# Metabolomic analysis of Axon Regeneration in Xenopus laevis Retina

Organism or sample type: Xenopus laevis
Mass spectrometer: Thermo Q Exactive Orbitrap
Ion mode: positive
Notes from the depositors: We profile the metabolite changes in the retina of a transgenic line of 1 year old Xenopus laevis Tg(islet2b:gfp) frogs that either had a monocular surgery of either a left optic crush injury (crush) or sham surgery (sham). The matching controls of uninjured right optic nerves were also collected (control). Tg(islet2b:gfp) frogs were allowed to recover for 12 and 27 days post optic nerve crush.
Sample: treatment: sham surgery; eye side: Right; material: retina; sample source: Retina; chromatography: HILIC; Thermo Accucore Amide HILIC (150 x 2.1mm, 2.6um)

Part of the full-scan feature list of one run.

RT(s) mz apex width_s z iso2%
126 374.3405 3.7e5 6 - -
126 215.1249 3.7e5 6 - -
126 527.2732 3.6e5 4 - -
126 414.3355 3.6e5 6 1 -
126 233.0781 3.6e5 6 - -
126 277.0769 3.6e5 8 - -
126 430.2424 3.5e5 6 - -
126 437.2345 3.4e5 7 - -
126 543.2471 3.3e5 6 - -
126 252.1435 3.3e5 7 - -
126 331.2081 3.3e5 4 - -
126 296.2424 3.2e5 6 - -
126 158.1537 3.2e5 4 - -
126 685.3906 3.1e5 6 1 -
126 742.4482 3.1e5 8 1 -
126 121.9744 3.1e5 3 - -
126 299.3494 3.1e5 4 - -
126 153.1383 3.0e5 6 - -
126 244.1901 2.9e5 4 - -
126 340.3202 2.9e5 6 - -
126 358.2576 2.9e5 7 - -
126 399.2493 2.8e5 6 - -
126 155.1175 2.7e5 8 - -
126 719.3514 2.7e5 6 - -
126 452.3204 2.7e5 10 - -
126 91.0545 2.7e5 7 - -
126 140.0679 2.6e5 5 - -
126 230.2473 2.6e5 6 - -
126 136.0615 2.6e5 8 - -
126 368.3513 2.6e5 6 - -
126 299.1205 2.5e5 8 - -
126 581.3646 2.5e5 4 - -
126 280.1901 2.5e5 6 - -
126 136.1119 2.5e5 4 - -
126 429.3714 2.5e5 8 - -
126 472.3619 2.5e5 8 - -
126 228.2317 2.4e5 6 - -
126 174.1486 2.4e5 4 - -
126 272.2940 2.4e5 4 - -
126 219.0946 2.4e5 5 - -
